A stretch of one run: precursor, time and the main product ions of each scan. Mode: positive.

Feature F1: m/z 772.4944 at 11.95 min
ABUNDANT [over 40%]: m/z 226.9524, 772.4858
LESS ABUNDANT [10 to 40%]: m/z 634.8767, 362.9260, 430.9149, 498.8942, 158.9655, 635.4263, 758.7593, 770.8161, 566.8844, 702.8649, 758.5095, 605.9048, 469.9397, 769.5054, 703.8829, 537.8997, 387.2159, 768.9149, 499.9070, 770.4692, 227.9516, 626.8922, 758.2570, 764.9520, 339.8859, 372.9609

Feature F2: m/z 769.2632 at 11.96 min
ABUNDANT [over 40%]: m/z 226.9500, 634.8773, 362.9262
LESS ABUNDANT [10 to 40%]: m/z 498.9001, 430.9136, 158.9640, 227.9564, 566.8939, 702.8912, 766.5368, 765.5463, 767.5417, 294.9402, 702.8561, 541.0153, 108.0773, 767.7486, 769.2615, 351.2250, 499.9023, 265.9578, 766.6101, 699.4019, 507.3011, 591.5657, 560.6139, 295.1953, 331.2020

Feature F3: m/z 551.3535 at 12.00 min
ABUNDANT [over 40%]: m/z 508.5461, 551.3544
LESS ABUNDANT [10 to 40%]: m/z 509.5508, 481.2628
LOW ABUNDANCE [up to 10%]: m/z 548.6102, 549.3417, 493.5530, 284.2927, 482.2568, 254.2815, 465.2344, 332.8630, 480.8750, 522.5703, 328.3143, 242.2747, 225.1178, 256.2660, 155.0782, 512.1945, 409.1279, 442.0839, 423.7280, 485.7842, 355.7414, 379.2988, 495.2612, 226.9480

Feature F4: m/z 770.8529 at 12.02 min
ABUNDANT [over 40%]: m/z 226.9498, 362.9259
LESS ABUNDANT [10 to 40%]: m/z 158.9609, 430.9155, 498.8993, 566.8916, 634.8764, 702.8782, 596.4015, 722.2335, 437.2970, 736.4445, 635.8864, 767.5261, 533.3532, 702.4225, 758.0148, 374.2495, 466.3094, 441.2974, 504.8206, 721.4902, 732.9758, 769.0084, 589.7613, 758.2509, 302.2640, 469.9326

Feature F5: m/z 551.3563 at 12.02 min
ABUNDANT [over 40%]: m/z 508.5461, 551.3546
LESS ABUNDANT [10 to 40%]: m/z 509.5488, 481.2576, 256.2616
LOW ABUNDANCE [up to 10%]: m/z 510.5424, 549.5131, 507.5733, 477.2940, 298.3392, 548.3353, 122.0963, 292.8882, 464.5216, 549.3535, 549.1046, 156.0773, 469.4866, 482.5469, 511.2578, 297.2161, 255.2821, 549.6364, 226.9550, 466.2364, 522.5701

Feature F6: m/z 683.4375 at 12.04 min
ABUNDANT [over 40%]: m/z 683.4308
LESS ABUNDANT [10 to 40%]: m/z 613.3391
LOW ABUNDANCE [up to 10%]: m/z 681.4404, 226.9515, 265.9640, 362.9299, 627.5181, 665.8470, 599.7289, 407.2688, 321.2154, 665.5595, 680.4614, 297.2873, 378.3186, 476.3973, 592.3918, 641.5705, 244.1641, 257.8316, 444.9619, 474.2841, 400.2424, 555.3560, 211.1246, 341.1260, 638.3757, 357.2509

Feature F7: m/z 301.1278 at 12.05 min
ABUNDANT [over 40%]: m/z 299.1096, 299.1851, 283.1689, 224.1983, 225.0753, 187.0525, 243.1265, 177.1088, 184.0730, 239.1459, 263.2349, 266.1393, 184.9164, 184.8894
LESS ABUNDANT [10 to 40%]: m/z 299.2213

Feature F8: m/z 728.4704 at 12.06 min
ABUNDANT [over 40%]: m/z 728.4615, 685.4310, 686.4324
LESS ABUNDANT [10 to 40%]: m/z 226.9507, 725.4067, 252.8715, 320.8623, 447.2823, 430.9429, 432.7585, 482.3191, 547.6907, 710.4751, 725.5526, 294.9550, 597.9025, 726.7341, 457.9651, 658.0792, 663.4427, 436.2082, 726.6163, 478.1843, 494.5733, 317.9031, 404.2220, 475.2902, 594.9036

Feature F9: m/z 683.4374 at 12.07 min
ABUNDANT [over 40%]: m/z 683.4315
LESS ABUNDANT [10 to 40%]: m/z 681.5764, 613.3407, 226.9501, 681.4119
LOW ABUNDANCE [up to 10%]: m/z 311.3583, 473.8294, 447.9084, 648.4198, 217.0800, 495.2747, 546.0900, 289.1257, 213.1045, 360.2215, 494.2815, 488.3173, 557.2434, 515.8345, 547.3465, 183.1050, 250.1183, 276.1509, 660.4251, 582.8878, 158.9608, 388.2456, 495.0429

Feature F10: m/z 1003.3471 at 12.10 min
ABUNDANT [over 40%]: m/z 494.5654
LESS ABUNDANT [10 to 40%]: m/z 495.5646, 430.9163, 226.9537, 838.8199, 362.9168, 702.8616, 1001.6424
LOW ABUNDANCE [up to 10%]: m/z 497.5710, 737.5031, 265.9700, 754.5175, 294.9395, 855.3031, 317.9394, 999.9328, 392.9388, 460.2007, 1000.8644, 379.2209, 525.4126, 1003.3604, 401.9366, 431.9071, 1000.0925, 939.9642, 117.0905, 158.9585

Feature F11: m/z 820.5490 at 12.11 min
ABUNDANT [over 40%]: m/z 820.5414
LESS ABUNDANT [10 to 40%]: m/z 817.5205, 430.9124, 226.9497, 784.0270, 816.5120, 783.7641, 741.8631, 584.8856, 362.9250, 800.5018, 818.7966, 818.7267, 776.5048, 818.6208, 509.3290, 158.9626, 651.4351, 783.4873, 784.2918, 277.1777, 435.2807, 773.0203, 784.5018, 809.0386, 423.2813, 469.9355, 783.5475

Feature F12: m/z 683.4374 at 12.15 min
ABUNDANT [over 40%]: m/z 683.4300
LESS ABUNDANT [10 to 40%]: m/z 613.3323
LOW ABUNDANCE [up to 10%]: m/z 570.3331, 158.1161, 681.4293, 681.0576, 409.2635, 174.0760, 224.1150, 422.8955, 548.8699, 430.9201, 532.8647, 468.2916, 537.0905, 410.2868, 680.4470, 226.9557, 243.1483, 447.2951, 453.2880, 504.3263, 156.0632, 220.0694, 173.1077, 525.2929, 590.8719, 597.3724

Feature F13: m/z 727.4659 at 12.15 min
ABUNDANT [over 40%]: m/z 727.4565, 685.4316
LESS ABUNDANT [10 to 40%]: m/z 686.4312, 664.4409, 391.1804, 393.2181
LOW ABUNDANCE [up to 10%]: m/z 724.5601, 430.9100, 650.9256, 724.4670, 710.7194, 658.3729, 710.4589, 256.8260, 497.3125, 711.2341, 226.9473, 216.1426, 635.9170, 630.7581, 657.3602, 613.8679, 723.9870, 122.0981, 711.5049, 148.9265, 687.4473, 101.0586

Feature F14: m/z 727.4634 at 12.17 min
ABUNDANT [over 40%]: m/z 727.4602, 685.4329
LESS ABUNDANT [10 to 40%]: m/z 687.4432, 686.4409, 725.4301, 724.5895, 452.3064, 710.7103, 698.8381, 434.9152, 690.0428, 659.3731, 645.6770, 537.9130, 273.1499
LOW ABUNDANCE [up to 10%]: m/z 710.4553, 226.9487, 529.3707, 649.4400, 129.9872, 491.3090, 337.1648, 407.0609, 431.9071, 435.1851, 561.1224, 145.0469, 663.4371

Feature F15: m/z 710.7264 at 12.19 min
ABUNDANT [over 40%]: m/z 710.7269
LESS ABUNDANT [10 to 40%]: m/z 708.5088, 707.4619, 608.3918, 226.9474, 663.4683, 551.3278, 708.6521, 607.3834, 495.2608, 474.9054, 552.3253, 317.2088, 694.2056, 696.4728, 599.3699, 672.2374, 685.1998, 442.7911, 257.1201, 660.6208, 707.5508, 362.9216, 472.9514, 437.1970, 706.7896, 570.8717, 520.5836

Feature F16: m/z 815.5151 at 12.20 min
ABUNDANT [over 40%]: m/z 815.5156
LESS ABUNDANT [10 to 40%]: m/z 813.4544, 265.9615, 430.9124, 226.9450, 811.5240, 784.0490, 651.4175, 813.5019, 613.4454, 713.9720, 747.9956, 582.7401, 714.4667, 772.2569, 795.0883, 483.3087, 784.0011, 502.5112, 777.0151, 403.9030, 388.2425, 781.7212, 812.7792, 812.4361, 783.7536, 362.2119, 568.3732

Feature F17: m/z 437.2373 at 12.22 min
ABUNDANT [over 40%]: m/z 437.2348
LESS ABUNDANT [10 to 40%]: m/z 129.9846
LOW ABUNDANCE [up to 10%]: m/z 434.2829, 320.8614, 289.0038, 231.0565, 269.0990, 255.1479, 269.1545, 301.1763, 406.7189, 406.2094, 434.2008, 373.3866, 435.1288, 252.8739, 167.0301, 300.9913, 434.3418, 435.2091

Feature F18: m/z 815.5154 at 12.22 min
ABUNDANT [over 40%]: m/z 815.5135
LESS ABUNDANT [10 to 40%]: m/z 226.9471, 812.6272, 765.4949, 677.5891, 794.7948, 461.7938, 643.8918, 783.5291, 525.3432, 289.2035, 455.9530, 494.5603, 556.3886, 710.4702, 798.7948, 566.8972, 798.5079, 159.1063, 783.7715, 795.0073, 812.0739, 352.8073, 570.8610, 812.3972, 265.9628, 498.9028, 584.8884

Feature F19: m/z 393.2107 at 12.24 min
ABUNDANT [over 40%]: m/z 393.2101
LESS ABUNDANT [10 to 40%]: m/z 226.9488
LOW ABUNDANCE [up to 10%]: m/z 363.2805, 161.0605, 158.9641, 305.1598, 390.1857, 354.7543, 257.0561, 309.0941, 325.0639

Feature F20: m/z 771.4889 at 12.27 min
ABUNDANT [over 40%]: m/z 771.4851, 226.9500
LESS ABUNDANT [10 to 40%]: m/z 498.9048, 430.9132, 362.9261, 158.9615, 634.8852, 566.8899, 758.4974
LOW ABUNDANCE [up to 10%]: m/z 702.8564, 294.9336, 758.0042, 635.4260, 670.0514, 714.9456, 359.8937, 736.4877, 216.9280, 368.9474, 642.4246, 710.9812, 728.4243, 767.5934, 155.1054, 237.1502, 434.2931, 769.2457, 546.5797

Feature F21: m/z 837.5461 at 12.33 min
ABUNDANT [over 40%]: m/z 226.9500, 362.9261
LESS ABUNDANT [10 to 40%]: m/z 702.8649, 430.9092, 566.8899, 265.9623, 173.0838, 294.9403, 771.4891, 634.8748, 820.5567, 722.3250, 819.4662, 498.9007, 506.0424, 769.4727, 784.0107, 833.2084, 122.0942, 725.5111, 510.4171, 693.9546, 528.3645, 227.9547, 834.2198, 301.8596, 498.8244, 535.3963

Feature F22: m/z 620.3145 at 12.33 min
ABUNDANT [over 40%]: m/z 315.0565, 577.2885, 521.2239, 317.0530, 523.2233, 579.2876
LESS ABUNDANT [10 to 40%]: m/z 578.2910, 333.0667, 522.2283, 335.0673, 316.0629, 334.0690, 318.0591, 580.2924, 524.2318
LOW ABUNDANCE [up to 10%]: m/z 563.2715, 255.2918, 618.4279, 299.0270, 562.2569, 564.2413, 191.1542, 581.2869, 297.0988, 352.3226, 583.4845, 301.0242

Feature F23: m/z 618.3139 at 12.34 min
ABUNDANT [over 40%]: m/z 577.2860, 315.0572, 521.2211, 333.0659
LESS ABUNDANT [10 to 40%]: m/z 523.2228, 317.0572, 522.2266, 579.2877, 578.2889, 335.0664, 524.2269, 580.2889, 316.0603
LOW ABUNDANCE [up to 10%]: m/z 334.0676, 299.0278, 562.2568, 318.0589, 297.0984, 226.9503, 563.2392, 581.2861, 616.5921, 282.3177, 481.2986, 281.0641, 577.4534, 265.9641, 300.0228

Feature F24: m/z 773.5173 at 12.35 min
ABUNDANT [over 40%]: m/z 771.4844, 226.9517
LESS ABUNDANT [10 to 40%]: m/z 634.8732, 362.9272, 430.9148, 498.8998, 635.8781, 158.9620, 703.8568, 431.9118, 566.8924, 358.7359, 459.5441, 702.8514, 537.6045, 468.0735, 748.5767, 771.7063, 100.9470, 754.0101, 567.8882, 637.9384, 770.8536, 359.2223, 747.9833
LOW ABUNDANCE [up to 10%]: m/z 658.4186, 745.1013, 758.2600

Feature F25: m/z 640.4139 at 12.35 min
ABUNDANT [over 40%]: m/z 640.4161
LESS ABUNDANT [10 to 40%]: m/z 122.0963, 570.3123, 387.2901, 254.1420, 270.3125, 231.0935, 569.3167, 216.1053, 298.9619, 215.0795
LOW ABUNDANCE [up to 10%]: m/z 158.9587, 362.9171, 287.1435, 265.9650, 473.2072, 571.4811, 304.9658, 612.3965, 108.0774, 226.9467, 254.2245, 386.2259, 401.9421, 637.3381, 638.6122, 498.9178, 578.1710

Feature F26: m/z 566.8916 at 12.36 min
ABUNDANT [over 40%]: m/z 362.9239, 226.9517, 430.9143
LESS ABUNDANT [10 to 40%]: m/z 363.9275, 294.9397, 158.9621, 565.3328, 227.9522, 292.9666, 231.0995, 563.8672, 122.0985
LOW ABUNDANCE [up to 10%]: m/z 298.1640, 523.5646, 547.3713, 565.2652, 554.2515, 563.2040, 292.2993, 481.2679, 159.9703, 522.5583, 563.3729, 123.9395, 278.2758, 446.3709, 497.3584, 296.0801

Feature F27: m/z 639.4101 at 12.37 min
ABUNDANT [over 40%]: m/z 639.4095
LESS ABUNDANT [10 to 40%]: m/z 226.9585, 637.4258
LOW ABUNDANCE [up to 10%]: m/z 569.3129, 637.7069, 362.9216, 197.9736, 347.1860, 228.9594, 185.0822, 227.9606, 363.9376, 401.9378, 636.8980, 577.6014, 377.1777, 607.8784, 636.4248, 129.9895, 199.0896, 223.1989, 385.2212, 510.5833, 596.5038, 198.9689, 200.0963, 364.9396, 161.0178

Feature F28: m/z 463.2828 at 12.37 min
ABUNDANT [over 40%]: m/z 226.9516, 463.2849, 393.2079, 461.2734
LESS ABUNDANT [10 to 40%]: m/z 419.3108, 426.2678, 158.9597, 242.2837, 338.1562, 416.2477, 270.3156, 452.2772, 276.1616, 326.8699, 256.9065, 329.2490, 459.7487, 461.7651, 293.1642, 199.0953, 396.7555, 284.2873, 394.2026, 447.0987, 189.0801, 294.9492, 355.0323, 460.7920

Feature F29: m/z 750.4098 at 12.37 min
ABUNDANT [over 40%]: m/z 709.3830, 711.3820, 710.3848
LESS ABUNDANT [10 to 40%]: m/z 712.3813, 747.5026, 746.8427, 747.7460, 748.0030, 746.9915
LOW ABUNDANCE [up to 10%]: m/z 747.8474, 746.6262, 226.9516, 713.3860, 748.5728, 158.9629, 748.6657, 693.3336, 684.4478, 736.6825, 747.6649, 566.6193, 613.9092, 498.8242, 695.3544, 736.2396, 550.8551, 318.2769, 711.0718

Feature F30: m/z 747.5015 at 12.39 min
ABUNDANT [over 40%]: m/z 709.3806
LESS ABUNDANT [10 to 40%]: m/z 710.3862, 711.3826, 747.5031, 226.9519
LOW ABUNDANCE [up to 10%]: m/z 745.6162, 745.8245, 631.4100, 744.8380, 732.4816, 736.9537

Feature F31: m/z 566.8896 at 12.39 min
ABUNDANT [over 40%]: m/z 226.9518, 362.9267, 430.9108
LESS ABUNDANT [10 to 40%]: m/z 158.9639, 294.9406, 363.9287, 564.6047, 264.2629, 227.9543, 522.5563
LOW ABUNDANCE [up to 10%]: m/z 265.9657, 565.2856, 364.9277, 431.9154, 565.3396, 510.5559, 549.5456, 563.4221, 564.3204, 564.5518, 563.3513, 564.6508, 301.2171, 170.8151, 512.3124, 499.9013, 331.9709, 529.8163

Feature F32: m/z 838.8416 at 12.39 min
ABUNDANT [over 40%]: m/z 226.9493, 702.8649, 362.9259, 430.9155
LESS ABUNDANT [10 to 40%]: m/z 566.8867, 838.8400, 820.5530, 294.9407, 809.2781, 736.4675, 599.4150, 642.9203, 771.4808, 809.5555, 439.7902, 836.5405, 751.4991, 820.0677, 809.0444, 147.1111, 772.4777, 820.9492, 826.7875, 431.9123, 630.4589, 723.9528, 432.9180, 770.8534

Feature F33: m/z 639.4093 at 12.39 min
ABUNDANT [over 40%]: m/z 639.4100
LESS ABUNDANT [10 to 40%]: m/z 569.3170, 226.9549, 637.4081, 635.4128, 362.9289
LOW ABUNDANCE [up to 10%]: m/z 469.9231, 464.5196, 636.4399, 568.3696, 375.2134, 636.9409, 636.5173, 294.9462, 333.1032, 433.1500, 364.9285, 619.4011, 457.3117, 637.6275, 282.3151, 105.8749, 301.1705, 165.0126, 570.3123, 546.3528, 637.3611, 158.9689

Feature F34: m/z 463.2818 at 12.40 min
ABUNDANT [over 40%]: m/z 226.9510, 393.2108
LESS ABUNDANT [10 to 40%]: m/z 461.1643, 242.2812, 461.2293, 129.9648, 460.8126, 127.1464, 307.0341, 144.1880, 326.3380, 311.6934, 184.0685, 428.7416, 413.9250, 316.6957, 246.2097, 393.1173, 137.1449, 461.2827, 217.9321, 270.3095, 461.3596, 219.0974, 242.3029, 256.9644, 189.0786, 326.8812

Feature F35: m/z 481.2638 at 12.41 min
ABUNDANT [over 40%]: m/z 481.2622
LOW ABUNDANCE [up to 10%]: m/z 441.2926, 442.2931, 174.9416, 478.4798, 465.3735, 268.3053, 479.3359, 443.2971, 188.1218, 304.9763, 413.2689, 453.4888, 122.0964, 452.4823, 241.0558, 438.2636, 465.5238, 197.9765, 226.9520, 240.2654, 254.2789, 434.2894, 479.4449, 287.1470, 423.4662, 478.2820, 479.2094

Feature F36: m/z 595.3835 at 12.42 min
ABUNDANT [over 40%]: m/z 595.3801
LESS ABUNDANT [10 to 40%]: m/z 226.9447, 525.2896, 593.3413, 325.0734, 158.9701, 554.5522, 592.6387, 593.5428
LOW ABUNDANCE [up to 10%]: m/z 184.8940, 325.9747, 217.1658, 265.9683, 313.2622, 320.8672, 529.3853, 563.3319, 142.0569, 197.9765, 171.0609, 243.1244, 331.1733, 486.2848, 458.9489, 282.1171, 421.9072, 445.8248, 592.5298

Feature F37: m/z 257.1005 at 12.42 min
ABUNDANT [over 40%]: m/z 257.0973
LOW ABUNDANCE [up to 10%]: m/z 249.8737, 173.1064, 239.1500, 129.9887, 72.9898, 255.1552, 103.0596

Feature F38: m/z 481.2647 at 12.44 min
ABUNDANT [over 40%]: m/z 481.2626
LESS ABUNDANT [10 to 40%]: m/z 441.2947
LOW ABUNDANCE [up to 10%]: m/z 442.3180, 254.2827, 479.2423, 226.9508, 265.9615, 446.7787, 478.2584, 270.3188, 122.0940, 207.0359, 258.2831, 410.7879, 439.1342, 444.7575, 125.1299, 479.5314, 362.9395, 255.9566, 377.1775, 479.1959, 277.0367

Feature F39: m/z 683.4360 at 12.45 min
ABUNDANT [over 40%]: m/z 683.4343
LESS ABUNDANT [10 to 40%]: m/z 613.3378, 681.4492
LOW ABUNDANCE [up to 10%]: m/z 681.5767, 215.1465, 648.4465, 581.1221, 175.1284, 681.2543, 495.2466, 208.1313, 388.8566, 645.5862, 281.1916, 665.0378, 84.0877, 362.9661, 416.3165, 670.9481, 400.2515, 226.9504, 505.4646, 614.5255, 279.1927, 305.1601, 378.2450, 401.2635, 480.9751

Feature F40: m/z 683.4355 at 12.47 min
ABUNDANT [over 40%]: m/z 683.4321
LESS ABUNDANT [10 to 40%]: m/z 613.3361
LOW ABUNDANCE [up to 10%]: m/z 681.4250, 226.9458, 659.7599, 679.4317, 681.5683, 325.0793, 241.1476, 633.9359, 670.2144, 420.2392, 423.1614, 680.5900, 474.3014, 641.6613, 667.3989, 619.3980, 368.1592, 545.5735, 311.2844, 657.8341, 679.4948, 265.9575, 681.3948, 280.1271, 481.2619, 681.4833

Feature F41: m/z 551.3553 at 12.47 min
ABUNDANT [over 40%]: m/z 551.3491
LESS ABUNDANT [10 to 40%]: m/z 481.2605, 482.2600, 548.4977, 312.2937
LOW ABUNDANCE [up to 10%]: m/z 508.5422, 257.0779, 301.2260, 450.4997, 483.2943, 469.4420, 101.0586, 549.3622, 226.9483, 310.3125, 491.1931, 299.3051, 442.2038, 549.5675, 255.2845, 335.9482, 485.8879, 519.2526, 122.1003, 265.1110, 199.1002, 240.2706, 256.2649

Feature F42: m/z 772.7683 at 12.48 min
ABUNDANT [over 40%]: m/z 226.9501, 772.7637, 498.9005, 634.8736, 430.9105
LESS ABUNDANT [10 to 40%]: m/z 362.9287, 702.8599, 566.8844, 758.5062, 294.9363, 770.8489, 158.9631, 469.9226, 265.9586, 567.8822
LOW ABUNDANCE [up to 10%]: m/z 674.1971, 740.4924, 635.8760, 497.3251, 676.5764, 769.4733, 617.9073, 759.5045, 568.8934, 648.0893, 710.5115, 219.1606, 736.7764

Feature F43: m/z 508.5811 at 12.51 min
ABUNDANT [over 40%]: m/z 508.5832
LOW ABUNDANCE [up to 10%]: m/z 256.3177, 238.2498, 333.7181, 437.2318, 506.5684, 282.3191, 127.0345, 243.1234, 270.3101, 438.2432, 174.9395, 226.9544, 158.9643, 506.3084, 421.1362, 437.0741, 443.0947, 505.5071, 506.2636, 172.0455, 462.2032, 490.5352, 506.3532, 441.2956, 504.9077, 505.4624, 265.9603

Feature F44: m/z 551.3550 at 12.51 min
ABUNDANT [over 40%]: m/z 551.3599
LESS ABUNDANT [10 to 40%]: m/z 482.2686, 312.2873, 481.2631, 549.3418, 254.3029, 210.9122, 333.1512, 158.9768, 325.9398, 298.3680, 310.3042
LOW ABUNDANCE [up to 10%]: m/z 129.9742, 465.9161, 114.0890, 185.8880, 469.9242, 142.0645, 253.1222, 297.2963, 484.2740, 549.2400, 288.1572, 504.2460, 509.5334, 548.6243, 419.1577, 535.5732

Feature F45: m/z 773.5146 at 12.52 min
ABUNDANT [over 40%]: m/z 226.9513, 771.4907, 430.9091, 362.9293
LESS ABUNDANT [10 to 40%]: m/z 634.8796, 158.9639, 498.9035, 770.8607, 566.8920, 431.9115, 702.8572, 635.8954, 744.9191, 567.8885, 758.2651, 294.9416, 218.2559, 602.4169, 463.0594, 417.7775
LOW ABUNDANCE [up to 10%]: m/z 475.8145, 769.4147, 736.5071, 761.0352, 262.9010, 736.2479, 527.9272, 769.5452

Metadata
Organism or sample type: Cyanobacteria
Mass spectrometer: maXis
Preparation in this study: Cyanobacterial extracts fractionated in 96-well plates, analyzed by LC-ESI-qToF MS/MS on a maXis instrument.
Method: LC-ESI-qToF MS/MS, maXis
Title: Cyanobacteria
